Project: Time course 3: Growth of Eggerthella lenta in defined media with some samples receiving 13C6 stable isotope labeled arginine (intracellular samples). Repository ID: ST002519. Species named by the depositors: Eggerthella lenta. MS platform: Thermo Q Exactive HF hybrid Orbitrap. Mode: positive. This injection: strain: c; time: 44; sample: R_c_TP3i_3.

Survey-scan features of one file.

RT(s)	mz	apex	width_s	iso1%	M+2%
455	107.9669	5.6e4	3	-	-
456	90.9767	3.4e5	3	-	-
456	64.0160	1.5e5	7	-	-
456	164.9302	5.8e4	5	-	-
456	216.9232	5.6e4	6	-	-
456	243.9427	5.2e4	3	-	-
456	84.0809	1.3e5	23	-	-
457	132.1132	3.5e5	3	-	-
457	98.0602	9.1e4	12	-	-
457	154.0954	8.5e4	5	-	-
457	213.2077	4.9e4	5	-	-
458	226.0455	3.0e5	6	-	-
458	231.0911	1.5e5	8	-	-
458	362.0202	1.4e5	6	-	-
458	294.0330	6.8e4	4	-	-
458	215.1053	6.6e4	7	-	-
458	430.0077	4.0e4	5	-	-
458	140.0685	4.9e4	7	-	-
459	136.0759	2.0e5	32	-	-
459	104.0707	1.6e5	30	-	-
459	165.0550	1.2e5	6	-	-
460	64.0160	5.4e5	4	-	-
460	362.9267	4.2e5	6	7	-
460	116.0623	3.8e5	6	-	-
460	294.9393	3.0e5	5	-	-
460	74.0602	1.1e5	23	-	-
460	181.1391	1.0e5	12	-	-
460	214.1190	8.5e4	6	-	-
460	637.9627	4.2e4	4	-	-
460	430.9144	3.1e5	5	-	-
460	498.9019	1.8e5	5	-	-
460	566.8893	1.3e5	4	-	-
460	634.8770	6.7e4	5	-	-
460	220.1678	6.6e4	8	-	-
460	117.0781	4.4e4	8	-	-
460	702.8641	4.1e4	5	-	-
461	116.0642	4.2e5	7	-	-
461	298.0254	3.4e5	5	-	-
461	363.9970	2.0e5	6	-	-
461	230.0377	1.5e5	5	-	-
461	434.0005	1.5e5	4	-	-
461	218.1519	1.5e5	7	-	-
461	366.0127	1.4e5	4	-	-
461	501.9876	1.4e5	4	-	-
461	240.0955	1.2e5	8	-	-
461	233.1248	9.5e4	8	-	-
461	499.9724	8.7e4	6	-	-
461	331.1689	8.6e4	6	-	-
461	211.0694	6.5e4	6	-	-
461	569.9749	6.2e4	4	-	-
461	567.9597	5.4e4	5	-	-
461	234.0347	5.2e4	7	-	-
461	571.0459	5.0e4	4	-	-
461	185.1148	4.6e4	7	-	-
462	296.0096	5.1e5	5	-	-
462	64.0160	4.4e5	3	-	-
462	116.4229	1.8e5	6	-	-
462	431.9847	1.7e5	6	-	-
462	329.1534	1.5e5	7	-	-
462	218.1138	1.3e5	8	-	-
462	435.0707	8.0e4	5	-	-
462	201.0874	7.5e4	4	-	-
462	189.0872	7.3e4	6	-	-
462	503.0583	7.3e4	4	-	-
462	369.0988	5.6e4	4	-	-
462	114.1279	5.1e4	13	-	-
462	232.1135	4.4e4	6	-	-
462	502.1139	4.0e4	4	-	-
462	433.0550	1.1e5	4	-	-
462	115.7185	1.0e5	7	-	-
462	367.0832	8.8e4	4	-	-
462	635.9463	4.4e4	5	-	-
463	120.1036	3.9e5	14	-	-
463	165.1315	2.0e5	7	-	-
463	138.0527	1.9e5	3	-	-
463	115.7202	1.7e5	4	36	-
463	297.0802	1.1e5	4	-	-
463	311.2333	9.7e4	5	-	-
463	180.0746	8.9e4	7	-	-
463	365.0675	8.9e4	5	-	-
463	436.1413	7.6e4	3	-	-
463	214.2050	4.5e4	10	-	-
463	227.1389	4.4e4	8	-	-
463	87.0442	4.2e4	10	-	-
463	159.0267	4.1e4	15	-	-
463	150.1279	4.0e4	14	-	-
463	434.1258	1.1e5	4	-	-
463	99.0917	5.5e4	4	-	-
463	371.3165	5.1e4	5	-	-
463	170.1176	4.3e4	15	-	-
464	72.0827	5.9e4	5	-	-
465	92.0370	2.0e5	9	-	-
465	60.0446	1.8e5	16	-	-
465	214.0639	1.4e5	9	-	-
465	196.1551	8.2e4	12	-	-
465	77.0390	6.2e5	9	7	-
465	214.0671	2.5e5	11	-	-
465	214.1497	2.5e5	5	-	-
465	88.0758	1.8e5	21	-	-
465	165.0637	7.6e4	15	-	-
465	250.1778	7.5e4	15	-	-
465	216.9231	7.2e4	8	-	-
465	197.1673	6.2e4	6	-	-
465	196.1838	5.6e4	16	-	-
465	213.9750	4.9e4	11	-	-
465	198.1959	4.7e4	5	-	-
466	90.0551	3.1e5	10	-	-
466	73.0762	1.0e5	20	-	-
466	214.1227	9.7e4	8	-	-
466	132.1045	6.3e4	7	-	-
466	119.0856	5.9e4	16	-	-
466	372.8822	5.7e4	4	-	-
466	252.0455	5.6e4	12	-	-
467	214.0326	3.0e5	16	12	-
467	60.0446	2.0e5	3	-	-
467	229.1555	9.9e4	6	-	-
467	60.0558	6.8e4	19	-	-
467	239.9937	6.1e4	13	-	-
467	243.9425	5.6e4	15	-	-
467	214.1090	3.9e5	7	-	-
467	196.1783	1.2e5	4	-	-
467	213.2077	8.8e4	24	-	-
467	157.0838	6.1e4	26	-	-
467	196.1867	5.8e4	6	-	-
468	214.0533	6.7e4	4	-	-
468	231.1293	6.1e4	5	-	-
468	198.1955	4.7e4	3	-	-
469	77.0389	6.3e5	4	8	-
469	214.0293	2.1e5	6	-	-
469	90.9767	2.1e5	11	-	-
469	196.1800	1.5e5	18	-	-
469	214.1158	1.3e5	21	-	-
469	215.1053	1.1e5	9	-	-
469	148.0429	5.2e4	2	-	-
469	196.2186	4.5e4	5	-	-
469	88.0758	1.9e5	8	-	-
469	304.8945	1.1e5	16	-	-
469	107.9668	1.1e5	6	-	-
469	164.9301	7.6e4	18	-	-
469	196.1190	5.2e4	27	-	-
470	214.1192	9.7e4	4	-	-
471	104.0707	4.1e5	4	-	-
471	60.0446	2.6e5	3	-	-
471	130.0976	6.3e4	40	-	-
471	208.1810	3.9e4	8	-	-
472	148.0969	4.2e5	6	9	-
472	214.0706	2.4e5	10	-	-
472	70.0653	4.1e5	11	-	-
472	90.0551	4.1e5	8	-	-
472	60.0446	2.6e5	3	-	-
473	214.1120	2.0e5	4	-	-
473	100.1121	1.5e5	5	-	-
474	214.1494	2.3e5	8	-	-
474	171.1856	1.9e5	3	-	-
474	119.0855	5.3e4	3	-	-
474	214.2036	4.0e4	3	-	-
474	189.1348	6.7e5	8	8	-
474	92.0370	2.0e5	6	-	-
474	214.1156	1.7e5	3	-	-
474	107.9669	9.3e4	20	-	-
474	214.9777	9.1e4	13	-	-
474	97.9688	8.5e4	11	-	-
474	231.0910	7.7e4	7	-	-
474	132.1046	7.6e4	8	-	-
474	118.0674	6.0e4	12	-	-
474	118.0884	5.4e4	19	-	-
474	162.9072	5.0e4	16	-	-
474	173.1285	4.0e4	17	-	-
475	75.0999	2.4e5	6	-	-
475	73.0761	9.1e4	22	-	-
475	139.0502	4.7e4	10	-	-
476	196.1551	7.7e4	19	-	-
476	78.0422	5.3e4	3	-	-
476	142.9622	3.9e4	6	-	-
476	198.1769	2.2e5	21	-	-
476	92.0370	2.0e5	3	-	-
476	102.1279	1.8e5	79	-	-
476	88.0758	1.7e5	6	-	-
476	196.1802	1.7e5	12	-	-
476	214.1418	1.4e5	6	-	-
476	214.0569	7.8e4	4	-	-
476	238.9076	4.9e4	14	-	-
476	127.0867	4.7e4	38	-	-
476	213.9756	4.7e4	8	-	-
476	277.9104	4.5e4	19	-	-
476	220.1703	4.5e4	8	-	-
476	158.0349	3.9e4	7	-	-
476	177.0870	3.9e4	19	-	-
477	105.0449	1.6e5	28	-	-
477	119.0856	5.3e4	5	-	-
477	139.0502	3.9e4	4	-	-
478	95.0492	2.4e5	28	-	-
478	239.1062	4.4e4	2	-	-
478	159.0267	4.1e4	19	-	-
478	562.3446	5.0e4	38	51	-
478	118.0693	4.5e4	10	-	-
479	198.1814	1.4e5	14	-	-
479	209.9460	5.8e4	22	-	-
479	214.0671	1.9e5	6	-	-
479	198.1958	5.4e4	3	-	-
479	170.1290	4.3e4	24	-	-
480	214.1461	3.0e5	17	-	-
480	134.0603	1.5e5	9	-	-
480	197.1683	9.0e4	19	-	-
480	214.1276	5.9e4	28	-	-
480	119.0856	5.8e4	4	-	-
480	196.1495	4.1e4	16	-	-
480	195.1230	4.0e4	8	-	-
480	124.0758	4.0e4	10	-	-
481	132.0770	3.9e5	3	7	7
481	214.1190	1.2e5	6	-	-
482	189.1237	1.4e5	4	-	-
482	211.9625	7.6e4	3	-	-
482	134.0191	6.2e4	3	-	-
483	77.0389	6.4e5	3	-	-
483	140.9968	5.6e4	4	-	-
483	196.1615	2.4e5	14	-	-
485	88.0758	1.7e5	5	-	-
485	200.0740	4.4e4	14	-	-
485	147.0767	4.0e4	4	-	-
485	213.2125	1.4e5	10	-	-
486	70.0653	2.5e5	6	-	-
486	198.1769	1.9e5	3	-	-
486	232.1142	4.0e4	4	-	-
487	199.9754	5.6e4	18	-	-
487	231.1303	5.9e4	4	-	-
488	87.0918	6.1e5	11	-	-
488	129.1023	1.2e5	5	-	-
488	214.0596	8.7e4	11	-	-
488	220.1705	3.9e4	10	-	-
488	60.0446	3.5e5	20	-	-
488	98.0714	1.3e5	41	-	-
488	139.1231	1.2e5	78	-	-
488	231.1030	6.8e4	27	-	-
488	314.8504	5.7e4	5	-	-
488	119.0856	5.5e4	6	-	-
488	172.1336	5.1e4	16	-	-
488	180.9897	4.6e4	12	-	-
488	158.0351	4.5e4	8	-	-
488	214.0411	4.3e4	17	-	-
489	77.0389	6.5e5	7	9	-
489	214.9771	8.6e4	5	-	-
489	196.1562	7.4e4	5	-	-
489	213.9744	5.1e4	36	-	-
490	198.1769	2.2e5	6	-	-
490	197.1681	8.1e4	6	-	-
490	195.1230	4.1e4	10	-	-
490	200.1642	4.1e4	18	-	-
490	122.0813	3.0e5	8	-	-
490	241.1004	2.8e5	8	-	-
490	196.1592	2.1e5	56	-	-
490	129.1023	1.5e5	5	-	-
490	199.1307	5.5e4	4	-	-
490	182.1905	4.9e4	54	-	-
490	195.1235	4.6e4	5	-	-
491	70.0653	3.4e5	4	-	-
491	181.1392	3.4e5	7	-	-
491	88.0758	1.8e5	7	-	-
491	146.0272	1.7e5	4	-	-
491	189.1236	1.5e5	2	-	-
491	163.0538	1.3e5	4	-	-
491	106.0864	1.1e5	62	-	-
491	129.0660	8.3e4	7	-	-
491	156.0770	4.7e4	4	-	-
491	132.0656	4.6e4	7	-	-
491	148.1122	4.6e4	25	-	-
492	84.0445	3.6e5	3	-	-
492	434.0838	3.1e5	5	21	44
492	293.0434	3.0e5	5	-	-
492	112.0870	2.0e5	5	-	-
492	411.0937	2.0e5	3	-	-
492	204.9909	1.7e5	5	-	-
492	456.0660	1.5e5	5	-	-
492	197.0898	1.4e5	3	-	-
492	125.1075	9.8e4	89	-	-
492	214.0533	9.3e4	9	-	-
492	214.0593	7.9e4	5	-	-
492	192.1024	6.6e4	5	-	-
492	391.0203	5.3e4	3	-	-
492	292.0351	4.8e4	3	-	-
492	139.0503	4.7e4	8	-	-
492	188.1289	4.2e4	5	-	-
492	95.0604	3.9e4	9	-	-
492	412.1018	3.3e5	3	22	53
492	214.0332	3.3e5	20	13	-
492	315.0252	1.8e5	6	-	-
492	249.0171	1.7e5	5	-	-
492	196.1807	1.6e5	12	-	-
492	333.1483	1.1e5	3	-	-
492	304.0360	8.4e4	3	-	-
492	305.0700	8.0e4	7	-	-
492	607.0605	7.0e4	4	48	-
492	293.9441	5.6e4	8	-	-
492	438.0794	4.9e4	5	-	-
492	416.0978	4.6e4	3	-	-
492	103.0522	4.5e4	3	-	-
492	112.0757	4.4e4	9	-	-
493	214.1443	2.4e5	6	-	-
493	215.1050	1.1e5	8	-	-
493	214.1303	1.0e5	9	-	-
493	433.0758	1.0e5	4	-	-
493	214.1225	8.1e4	6	-	-
493	585.0792	7.7e4	3	-	-
493	214.2045	4.8e4	23	-	-
493	455.0575	4.6e4	3	-	-
493	177.0870	4.2e4	6	-	-
493	115.0868	6.7e5	36	-	-
493	164.0296	5.0e5	8	4	-
493	70.0653	2.8e5	7	-	-
493	229.1296	2.0e5	3	-	-
493	182.0816	8.1e4	6	-	-
493	214.0502	6.6e4	5	-	-
493	282.9758	5.4e4	6	-	-
493	218.0912	5.4e4	97	-	-
493	279.1822	5.3e4	3	-	-
493	597.1063	4.4e4	4	-	-
493	304.9577	4.4e4	8	-	-
493	154.0446	4.3e4	6	-	-
493	204.1114	4.1e4	3	-	-
494	184.0721	7.5e4	3	-	-
495	90.0551	4.6e5	4	-	-
495	219.9909	1.5e5	8	-	-
495	196.2184	5.6e4	10	-	-
495	215.1507	4.1e4	11	-	-
495	209.9618	4.0e4	2	-	-
496	77.0389	6.8e5	5	-	-
496	60.0446	3.0e5	3	-	-
496	158.0237	1.1e5	6	-	-
496	241.9722	1.1e5	6	-	-
496	250.1778	5.5e4	38	-	-
496	148.0428	5.2e4	2	-	-
496	274.2743	4.0e4	10	-	-
496	74.0602	5.6e5	2	-	-
496	214.0706	4.1e5	26	-	-
496	196.1615	2.6e5	29	-	-
496	161.0923	1.4e5	3	-	-
496	196.1837	8.0e4	10	-	-
496	263.9549	5.6e4	3	-	-
497	140.1435	8.7e4	3	-	-
497	195.1223	3.9e4	10	-	-
498	198.1769	2.3e5	6	-	-
498	214.0671	2.2e5	10	-	-
498	231.1109	1.3e5	12	-	-
498	142.9482	1.0e5	45	-	-
498	196.1498	4.4e4	7	-	-
498	90.0551	4.4e5	5	-	-
498	214.0465	4.8e4	8	-	-
498	213.9680	4.3e4	4	-	-
499	119.0856	5.6e4	7	-	-
500	76.0394	1.7e5	4	-	-
500	196.1798	1.5e5	6	-	-
500	197.9467	1.0e5	4	-	-
500	120.0033	6.3e4	4	-	-
500	139.0502	5.2e4	5	-	-
500	162.9072	4.1e4	11	-	-
500	87.0918	5.2e5	11	-	-
500	175.1079	4.7e5	3	-	-
500	120.0808	2.8e5	11	11	-
500	95.0492	2.6e5	21	-	-
501	159.0267	5.6e4	14	-	-
501	232.1146	4.1e4	6	-	-
502	60.0446	3.0e5	5	-	-
502	105.0449	1.7e5	30	12	-
502	105.9539	4.3e4	9	-	-
502	198.1770	2.3e5	7	-	-
502	74.0983	7.0e4	10	-	-
502	118.0692	5.8e4	13	-	-
502	214.1569	4.2e4	7	-	-
502	220.8916	3.9e4	10	-	-
503	214.1499	2.6e5	4	-	-
503	139.9881	6.6e4	19	-	-
503	119.0856	6.2e4	9	-	-
503	247.1409	5.3e4	6	-	-
503	304.8943	4.6e4	14	-	-
503	196.1195	6.1e4	32	-	-
503	218.1534	5.5e4	23	-	-
503	214.1389	4.6e4	4	-	-
504	88.0758	2.1e5	12	-	-
504	214.1431	9.9e4	6	-	-
504	197.1682	8.8e4	26	-	-
504	209.9460	5.6e4	17	-	-
504	193.9299	4.1e4	15	-	-
504	139.0502	4.1e4	5	-	-
505	214.2032	5.1e4	9	-	-
505	164.9301	4.3e4	13	-	-
505	214.9721	1.5e5	4	-	-
505	319.1137	1.5e5	3	-	-
505	213.2130	1.4e5	4	-	-
505	341.0961	6.4e4	3	-	-
507	214.2110	5.1e4	27	-	-
507	159.0266	4.8e4	8	-	-
507	215.0776	4.5e4	14	-	-
507	92.0370	2.1e5	7	-	-
507	223.9881	9.6e4	43	-	-
507	172.9567	4.2e4	14	-	-
508	198.1814	1.4e5	19	-	-
508	90.9767	8.1e4	13	-	-
508	107.9669	7.9e4	13	-	-
508	199.9755	5.7e4	17	-	-
508	196.2187	5.6e4	9	-	-
